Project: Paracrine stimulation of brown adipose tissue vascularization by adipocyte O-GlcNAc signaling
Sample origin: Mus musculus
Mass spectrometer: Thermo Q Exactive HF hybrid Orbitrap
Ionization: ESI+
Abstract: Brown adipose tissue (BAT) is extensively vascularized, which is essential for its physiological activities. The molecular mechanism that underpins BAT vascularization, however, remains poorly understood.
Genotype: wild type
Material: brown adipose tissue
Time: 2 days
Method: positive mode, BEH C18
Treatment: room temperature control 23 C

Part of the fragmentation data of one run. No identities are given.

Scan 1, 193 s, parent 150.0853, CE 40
strong (>30%): 122.0904 150.0854
medium (5-30%): 55.9347 123.9455 105.9349 90.9478 95.0795 72.9372
weak (<5%): 94.0732 71.9295 108.9584 136.9534 121.0826 125.9611 91.9557 132.1021 73.9450 89.9400

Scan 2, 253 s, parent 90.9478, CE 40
strong (>30%): 72.9373 90.9479
medium (5-30%): 59.9305 77.9410 60.9384
weak (<5%): 57.9351 75.9456 58.9429 65.0388 51.0264

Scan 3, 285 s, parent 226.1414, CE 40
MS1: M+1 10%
strong (>30%): 194.1154
medium (5-30%): 226.1417
weak (<5%): 184.9304 210.9234 208.2171

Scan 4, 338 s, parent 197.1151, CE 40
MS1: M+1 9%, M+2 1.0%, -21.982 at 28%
strong (>30%): 197.1152
medium (5-30%): 168.9811 133.1014 109.1016
weak (<5%): 95.0856 151.1122 66.9880 95.0493 186.2031 81.0698 163.8064

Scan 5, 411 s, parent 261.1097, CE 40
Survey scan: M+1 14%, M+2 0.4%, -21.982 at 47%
strong (>30%): 261.1096
weak (<5%): 220.9065 192.9117 86.0964 210.9208

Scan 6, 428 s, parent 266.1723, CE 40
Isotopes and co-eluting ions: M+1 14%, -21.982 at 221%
strong (>30%): 266.1725

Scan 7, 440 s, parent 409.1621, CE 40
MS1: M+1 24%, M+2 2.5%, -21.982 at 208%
strong (>30%): 409.1620
weak (<5%): 289.1045

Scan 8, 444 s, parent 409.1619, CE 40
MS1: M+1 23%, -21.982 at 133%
strong (>30%): 409.1624

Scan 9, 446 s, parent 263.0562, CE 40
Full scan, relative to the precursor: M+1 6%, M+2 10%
strong (>30%): 263.0563
medium (5-30%): 177.1278
weak (<5%): 81.0699 95.0856 245.2268 67.0544 54.9378 109.1015 87.0440 186.1925 212.1916 71.9753 66.0172

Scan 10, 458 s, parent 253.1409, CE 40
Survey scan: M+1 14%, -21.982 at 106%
strong (>30%): 253.1409
weak (<5%): 174.1279 133.0650 57.0702 81.0701 98.9843 164.1834 204.1317 95.8840 75.0441 69.8988 123.9793

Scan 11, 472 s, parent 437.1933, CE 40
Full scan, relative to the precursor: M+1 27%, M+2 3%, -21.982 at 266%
strong (>30%): 437.1935
weak (<5%): 303.1195

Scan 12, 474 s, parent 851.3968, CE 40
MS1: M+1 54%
strong (>30%): 437.1941
weak (<5%): 303.1205

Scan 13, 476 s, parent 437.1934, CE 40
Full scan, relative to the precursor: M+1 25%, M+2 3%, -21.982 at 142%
strong (>30%): 437.1934
weak (<5%): 303.1200

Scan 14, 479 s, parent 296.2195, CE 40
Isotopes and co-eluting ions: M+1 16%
strong (>30%): 296.2193
weak (<5%): 279.2321 264.1935 74.0525 81.0699 74.0552

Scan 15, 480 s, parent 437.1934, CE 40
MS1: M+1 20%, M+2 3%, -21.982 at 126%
strong (>30%): 437.1934
weak (<5%): 303.1203

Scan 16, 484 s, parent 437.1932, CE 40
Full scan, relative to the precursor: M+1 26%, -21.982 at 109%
strong (>30%): 437.1935
medium (5-30%): 303.1205

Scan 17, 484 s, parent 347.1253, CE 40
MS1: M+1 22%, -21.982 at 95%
strong (>30%): 347.1255
weak (<5%): 347.1783

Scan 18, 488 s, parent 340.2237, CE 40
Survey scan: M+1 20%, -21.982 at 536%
strong (>30%): 340.2237
weak (<5%): 85.0565 85.0535

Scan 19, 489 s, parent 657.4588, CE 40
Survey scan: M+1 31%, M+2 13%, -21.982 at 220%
strong (>30%): 340.2238
medium (5-30%): 358.2346
weak (<5%): 381.2511

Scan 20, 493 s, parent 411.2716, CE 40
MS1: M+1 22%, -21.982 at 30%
strong (>30%): 411.2718
weak (<5%): 91.0155 161.1352 64.8820 147.0098

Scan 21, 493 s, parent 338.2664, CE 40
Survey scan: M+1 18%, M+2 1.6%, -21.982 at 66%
strong (>30%): 338.2665
weak (<5%): 338.0759

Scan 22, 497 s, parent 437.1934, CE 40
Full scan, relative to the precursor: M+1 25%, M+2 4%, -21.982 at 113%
strong (>30%): 437.1932
weak (<5%): 303.1201

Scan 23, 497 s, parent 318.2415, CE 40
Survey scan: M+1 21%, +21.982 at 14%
strong (>30%): 318.2416 100.0749 112.0750
medium (5-30%): 300.2313 126.0907
weak (<5%): 86.0593 282.2210 83.0767 84.9599 85.0649 81.0611 95.0856 119.0857 82.0644 276.2312 258.2206 145.1014 133.1014

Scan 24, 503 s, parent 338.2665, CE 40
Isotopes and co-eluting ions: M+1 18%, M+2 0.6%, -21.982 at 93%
strong (>30%): 338.2661
medium (5-30%): 338.2386
weak (<5%): 338.3418 338.0763

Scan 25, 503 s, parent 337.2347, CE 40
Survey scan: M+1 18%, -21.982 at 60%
strong (>30%): 337.2348
weak (<5%): 243.1445

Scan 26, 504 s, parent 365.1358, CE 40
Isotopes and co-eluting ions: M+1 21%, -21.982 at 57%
strong (>30%): 365.1357
weak (<5%): 243.0990

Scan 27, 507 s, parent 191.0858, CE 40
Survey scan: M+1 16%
strong (>30%): 191.0858
medium (5-30%): 189.0702
weak (<5%): 165.0701

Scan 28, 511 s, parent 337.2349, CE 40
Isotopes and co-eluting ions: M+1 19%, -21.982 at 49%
strong (>30%): 337.2350
weak (<5%): 337.2827 337.1870 337.2731 337.1969

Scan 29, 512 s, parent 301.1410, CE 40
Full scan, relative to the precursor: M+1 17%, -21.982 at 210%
strong (>30%): 301.1411
weak (<5%): 245.0786

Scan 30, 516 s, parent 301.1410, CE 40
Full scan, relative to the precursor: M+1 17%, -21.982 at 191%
strong (>30%): 301.1412
weak (<5%): 245.0790

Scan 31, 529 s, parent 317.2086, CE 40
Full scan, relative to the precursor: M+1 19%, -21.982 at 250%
strong (>30%): 317.2088
weak (<5%): 230.8686

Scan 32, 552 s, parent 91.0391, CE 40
strong (>30%): 91.0392
medium (5-30%): 65.0389 59.9306 60.9385
weak (<5%): 77.9411 57.9351 88.0044 75.9456 73.9100 59.0505

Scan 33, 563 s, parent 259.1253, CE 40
strong (>30%): 172.9526 154.9419 228.9787 190.9632
medium (5-30%): 136.9315 210.9683 199.2253 62.0604 246.9893
weak (<5%): 56.9652 212.9842 192.9577 102.9261 178.7973 118.9207 58.0535 203.2164 171.8725

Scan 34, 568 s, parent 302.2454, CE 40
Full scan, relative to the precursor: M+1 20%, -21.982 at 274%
strong (>30%): 302.2453
weak (<5%): 184.0738

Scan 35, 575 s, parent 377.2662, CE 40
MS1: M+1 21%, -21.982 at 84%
strong (>30%): 377.2662
weak (<5%): 89.0598

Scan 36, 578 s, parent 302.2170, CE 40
strong (>30%): 86.0829

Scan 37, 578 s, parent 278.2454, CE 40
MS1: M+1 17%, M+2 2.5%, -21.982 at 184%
strong (>30%): 278.2455
weak (<5%): 51.4421 69.5595 124.5675 164.4373 75.0823 81.5893

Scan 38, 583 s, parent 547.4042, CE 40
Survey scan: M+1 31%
strong (>30%): 311.1894
medium (5-30%): 293.1787 329.2000 56.9651
weak (<5%): 128.9861 334.2058 146.9964

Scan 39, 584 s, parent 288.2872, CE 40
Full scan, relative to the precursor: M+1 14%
strong (>30%): 288.2877
weak (<5%): 72.0697 72.0723 106.0864

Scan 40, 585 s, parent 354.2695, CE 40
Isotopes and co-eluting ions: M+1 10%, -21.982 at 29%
strong (>30%): 354.2699
weak (<5%): 302.9359

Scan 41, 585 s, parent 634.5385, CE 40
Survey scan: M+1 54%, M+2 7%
strong (>30%): 353.2662 304.2612
weak (<5%): 304.2815

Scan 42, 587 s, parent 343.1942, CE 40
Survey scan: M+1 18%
strong (>30%): 343.1943
medium (5-30%): 56.9651
weak (<5%): 123.0119 105.0336 71.9521 211.0642 163.0755 183.0331 201.0438 137.0275 194.9986 128.9860 146.9965 148.0043 141.0227 155.0380 184.0413 189.0436

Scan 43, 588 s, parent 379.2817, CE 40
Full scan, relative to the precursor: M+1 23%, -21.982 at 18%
strong (>30%): 379.2819
weak (<5%): 302.9429

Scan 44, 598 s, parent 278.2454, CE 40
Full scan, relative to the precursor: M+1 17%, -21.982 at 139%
strong (>30%): 278.2454
weak (<5%): 81.0699 250.0568 67.0544 214.1440 230.9515 95.0856 255.7640

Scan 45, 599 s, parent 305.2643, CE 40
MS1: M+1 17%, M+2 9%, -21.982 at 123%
strong (>30%): 305.2644
weak (<5%): 218.8682 77.0084 69.0700 79.0933 95.0855 116.1086 98.0080 193.0135 81.0700

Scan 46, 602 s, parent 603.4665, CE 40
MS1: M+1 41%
strong (>30%): 339.2206 321.2100
medium (5-30%): 56.9651 357.2312
weak (<5%): 128.9862 146.9968 353.2362

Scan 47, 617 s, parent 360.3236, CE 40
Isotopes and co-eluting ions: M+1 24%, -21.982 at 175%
strong (>30%): 360.3236
weak (<5%): 90.0783 302.9449 90.0816

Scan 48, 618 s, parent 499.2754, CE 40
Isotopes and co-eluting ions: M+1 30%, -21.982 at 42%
strong (>30%): 499.2753
weak (<5%): 55.4734 55.4751

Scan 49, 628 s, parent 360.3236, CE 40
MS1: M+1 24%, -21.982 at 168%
strong (>30%): 360.3237
weak (<5%): 91.0542 89.0598 90.0785 92.8744 282.9463 214.1505 53.0292 161.8790 107.0560 92.8636 225.9650 143.9520 103.0176

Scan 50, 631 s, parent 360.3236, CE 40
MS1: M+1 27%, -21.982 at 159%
strong (>30%): 360.3237
weak (<5%): 90.0788 74.0808 268.7730 66.0653

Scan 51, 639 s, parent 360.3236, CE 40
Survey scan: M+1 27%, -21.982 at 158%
strong (>30%): 360.3237
weak (<5%): 91.0543 89.0599 302.9432 175.0952 87.9803 65.0337 277.3299 230.8952 60.9870

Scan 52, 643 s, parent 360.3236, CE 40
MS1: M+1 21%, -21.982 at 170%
strong (>30%): 360.3238
weak (<5%): 91.0545 89.0598 250.9393 247.2392 179.9815 84.0671

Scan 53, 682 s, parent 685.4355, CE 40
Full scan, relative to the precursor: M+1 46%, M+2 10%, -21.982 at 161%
strong (>30%): 685.4350
weak (<5%): 670.4122

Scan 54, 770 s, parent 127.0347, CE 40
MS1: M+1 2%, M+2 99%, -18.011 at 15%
strong (>30%): 113.0190
medium (5-30%): 99.0035 127.0346 96.9378 68.9429 114.9484 125.1006 119.9562 52.9659 72.1005 51.9403

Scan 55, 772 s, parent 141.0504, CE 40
strong (>30%): 96.9628 82.9471 113.0191 98.9421 127.0348
medium (5-30%): 126.9370 117.9459 55.9457 112.9670 99.0034 63.9288 64.9367 135.9567 116.9528
weak (<5%): 130.9776 111.0235 99.9354 116.9721

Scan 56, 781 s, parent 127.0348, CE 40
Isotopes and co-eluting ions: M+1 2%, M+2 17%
strong (>30%): 55.9347 113.0191
medium (5-30%): 99.0034 127.0347 111.0236 88.9686 97.0078 114.9715
weak (<5%): 96.9378 114.9483 68.9429 69.0337 56.0498 106.9793 67.9351 78.9971 81.0699 53.9394

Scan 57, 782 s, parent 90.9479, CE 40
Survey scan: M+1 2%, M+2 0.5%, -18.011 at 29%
strong (>30%): 72.9372 90.9478
weak (<5%): 59.9305 60.9383 77.9409 55.9348 57.9351 58.9429

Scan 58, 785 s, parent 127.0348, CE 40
strong (>30%): 55.9347 113.0191
medium (5-30%): 99.0034 127.0347 88.9686 114.9718
weak (<5%): 111.0236 96.9378 69.0337 97.0078 106.9793 109.0287 114.9484 70.9581 81.0700 116.9663 67.9351 68.9429

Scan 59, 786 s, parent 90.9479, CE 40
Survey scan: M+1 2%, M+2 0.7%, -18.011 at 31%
strong (>30%): 72.9373 90.9479
weak (<5%): 59.9305 60.9384 77.9410 57.9352 58.9429 55.9347

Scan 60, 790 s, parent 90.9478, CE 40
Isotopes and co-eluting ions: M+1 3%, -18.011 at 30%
strong (>30%): 72.9373 90.9478
weak (<5%): 59.9305 60.9383 65.0388 55.9346 77.9408 79.9292 57.9351
